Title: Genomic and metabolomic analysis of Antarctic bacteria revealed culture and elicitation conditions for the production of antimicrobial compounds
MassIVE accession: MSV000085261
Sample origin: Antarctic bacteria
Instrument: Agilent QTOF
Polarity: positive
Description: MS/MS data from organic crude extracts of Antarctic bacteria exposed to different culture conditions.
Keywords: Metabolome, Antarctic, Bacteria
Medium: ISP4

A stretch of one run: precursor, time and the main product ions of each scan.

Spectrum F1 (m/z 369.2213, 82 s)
BIG PEAKS (30-100%):
77.0309	81.0609	84.0738	96.0692
MID-SIZE PEAKS (5-30%):
53.0342	56.9380	57.0069	67.0462	71.0507	79.0425	82.0618	91.0423	96.9629	121.0691	128.0301	132.0724	136.0489	146.0391	155.0530	159.0605	164.0714	167.9861

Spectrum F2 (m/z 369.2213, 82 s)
BIG PEAKS (30-100%):
58.0616	84.0775	85.0729	88.0226	110.9900	120.0729	165.0233	182.0611
MID-SIZE PEAKS (5-30%):
69.9866	81.0303	81.0661	83.0470	89.0341	91.0559	98.0543	109.0115	132.9956	142.0530	160.0813	167.0732	170.0985	182.0938

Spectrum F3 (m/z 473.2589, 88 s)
BIG PEAKS (30-100%):
55.0484	57.0630	59.0639	69.0617	71.0518	85.0654	96.0421	102.0844	136.0466
MID-SIZE PEAKS (5-30%):
81.0072	81.0447	83.0391	84.9904	118.9111	127.0421	134.9918	136.0624	147.0606	167.0654	206.0878	216.1149	274.0771

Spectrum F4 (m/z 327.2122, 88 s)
BIG PEAKS (30-100%):
55.0462	60.0377	65.0292	66.0354	67.0464	70.0587	79.0431	81.0222	91.0495	190.0427
MID-SIZE PEAKS (5-30%):
55.0098	68.9308	77.0328	105.0749	129.0534	137.9809	166.0475	176.0398	233.9331

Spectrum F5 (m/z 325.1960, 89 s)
BIG PEAKS (30-100%):
51.9324	55.0498	65.0300	77.0300	92.0368	155.0403	278.0521
MID-SIZE PEAKS (5-30%):
60.9762	67.0474	70.0224	71.0385	79.0448	81.0230	91.0477	93.0593	95.0379	105.0649	118.0460	126.8814	144.0530	154.0500	167.0514

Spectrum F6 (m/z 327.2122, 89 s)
BIG PEAKS (30-100%):
54.9930	55.0320	67.0262	71.0178	77.0078	79.0210	91.0166	95.0088
MID-SIZE PEAKS (5-30%):
53.0190	54.9644	65.0099	78.0077	80.9994	81.0321	83.0293	98.9624	105.0244	109.9894	118.0170	127.0042	167.0099	189.9810

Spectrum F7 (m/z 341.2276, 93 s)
BIG PEAKS (30-100%):
51.0014	55.0313	57.0084	67.0227	71.0282	79.0188	87.9862	91.0150	116.0110	117.0674	180.0065
MID-SIZE PEAKS (5-30%):
54.9944	55.9104	69.0044	71.9595	74.9687	77.0054	78.9315	102.9478	114.9886	128.0008	168.9893

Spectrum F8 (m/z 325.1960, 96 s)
BIG PEAKS (30-100%):
54.9950	55.0298	57.0102	57.0477	67.0243	69.0391	77.0063	79.0218	80.9822	82.9201	93.0318	103.0106	116.0075	117.0227	120.9978	122.9949	187.9690
MID-SIZE PEAKS (5-30%):
104.0034	152.0022	165.0017	167.0142	209.0262

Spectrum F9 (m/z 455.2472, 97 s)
BIG PEAKS (30-100%):
55.0311	107.0134	130.0091	204.0016	205.0018	293.9939	294.9957	296.0042
MID-SIZE PEAKS (5-30%):
77.0038	79.0279	81.0352	91.0150	155.0022	189.9862	206.0050	218.9954	220.0067	292.9828	307.9940	310.0022	311.0180	324.0059

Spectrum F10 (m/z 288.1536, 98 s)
BIG PEAKS (30-100%):
55.0312	65.0098	72.0121	77.0068	91.0210	93.0309	105.0285	106.0232	118.0188	128.0068	139.9851	153.9995	178.0480
MID-SIZE PEAKS (5-30%):
53.0186	53.0643	68.0292	94.9153	131.0300	153.0074	176.9807
SMALL PEAKS (0-5%):
118.0396

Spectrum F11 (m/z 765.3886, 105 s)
BIG PEAKS (30-100%):
66.0070	79.0544	81.0678	83.0095	93.0692	95.0457	113.0211	140.0696	150.0845	157.0428	157.1075	159.0509	162.0445	167.0805	169.0132	185.0336	223.1464	255.1011	330.1635	338.1289	542.2574	543.2614

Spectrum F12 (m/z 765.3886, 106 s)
BIG PEAKS (30-100%):
56.0479	129.0694	132.0400	159.0733	161.0979	169.1065	172.0713	173.0746	179.0814	194.1064	204.0967	236.1182	245.0595	291.1823	318.0117	354.1096	380.2139	501.0262
MID-SIZE PEAKS (5-30%):
82.0640	119.0806	310.1552	524.2736

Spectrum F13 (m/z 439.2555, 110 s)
BIG PEAKS (30-100%):
53.0158	56.0022	81.0353	82.0302	213.0330	296.9673
MID-SIZE PEAKS (5-30%):
54.9921	69.0016	72.0320	79.0185	98.9543	113.0151	115.0117	123.9279	131.0192	156.0315	177.9170	194.9960	209.0268	392.0692
SMALL PEAKS (0-5%):
58.0108

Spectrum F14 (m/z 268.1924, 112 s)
BIG PEAKS (30-100%):
65.0303	118.0501	167.0523	168.0592
MID-SIZE PEAKS (5-30%):
51.0159	66.0374	75.0124	77.0289	80.0387	91.0425	93.0465	107.0473	115.0404	116.0447	117.0433	127.0379	128.0446	139.0372	141.0523	142.0386	166.0453	182.0711

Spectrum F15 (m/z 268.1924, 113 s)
BIG PEAKS (30-100%):
77.0291	80.0401	91.0430	118.0510	167.0537	168.0621
MID-SIZE PEAKS (5-30%):
52.0118	65.0314	66.0394	78.0356	93.0487	115.0388	119.0542	128.0411	129.0367	129.0526	130.0578	141.0496	165.0485	166.0464	181.0532	183.0708

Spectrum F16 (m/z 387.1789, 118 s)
BIG PEAKS (30-100%):
77.0301	79.0453	105.0581
MID-SIZE PEAKS (5-30%):
91.0442	103.0405	106.0600
SMALL PEAKS (0-5%):
51.0176	78.0335	80.0495

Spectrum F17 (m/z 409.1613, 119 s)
BIG PEAKS (30-100%):
57.0646	69.0596	107.0489
MID-SIZE PEAKS (5-30%):
84.9845	85.0036	91.0428	115.0427	127.0182	142.9886	210.0873	254.0498
SMALL PEAKS (0-5%):
130.9990

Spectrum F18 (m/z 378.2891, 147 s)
BIG PEAKS (30-100%):
55.0530	167.0727	168.0777	184.0984
MID-SIZE PEAKS (5-30%):
80.0488	81.0558	92.0489	93.0560	107.0592	110.0921	119.0583	130.0622	156.0760	169.0814	183.0902	185.1017	195.0917
SMALL PEAKS (0-5%):
109.0728	129.0703	134.0711	170.0895	210.0999

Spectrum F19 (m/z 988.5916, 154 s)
BIG PEAKS (30-100%):
292.1938	306.2083	351.2423	363.2349	377.2490	391.2556	453.2210	467.2378	566.3112	567.3096	629.4130	675.4245	686.4321	700.4534	701.4507	776.4366	790.4406	889.5195	890.5203	988.5806
MID-SIZE PEAKS (5-30%):
449.2357	758.4300

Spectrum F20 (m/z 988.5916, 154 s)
BIG PEAKS (30-100%):
337.2123	363.2321	368.1713	377.2466	449.2331	453.2245	467.2435	566.3137	580.3237	629.4175	665.3769	686.4370	701.4589	758.4197	889.5169	988.5826
MID-SIZE PEAKS (5-30%):
239.1326	292.1965	615.3922	687.4537	700.4564	776.4323

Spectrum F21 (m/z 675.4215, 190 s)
BIG PEAKS (30-100%):
55.0506	83.0526	84.0527	119.0836	121.0821	135.0793	174.1187	174.1357
MID-SIZE PEAKS (5-30%):
57.0695	71.0094	85.0249	133.1036	134.0905	247.1187	371.1346	403.1791	553.7968

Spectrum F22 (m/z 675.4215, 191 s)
BIG PEAKS (30-100%):
55.0515	83.0501	85.0255	85.1026	105.0691	121.0594	174.1274	390.2603
MID-SIZE PEAKS (5-30%):
93.0695	94.0714	119.0814
SMALL PEAKS (0-5%):
390.2936

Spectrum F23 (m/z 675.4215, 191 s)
BIG PEAKS (30-100%):
55.0536	69.0321	71.0464	77.0376	83.0484	93.0664	121.0665	174.1228	175.0403	393.3064
MID-SIZE PEAKS (5-30%):
57.0672	91.0521	119.0843	129.0566	132.0795	486.3339
SMALL PEAKS (0-5%):
604.3435
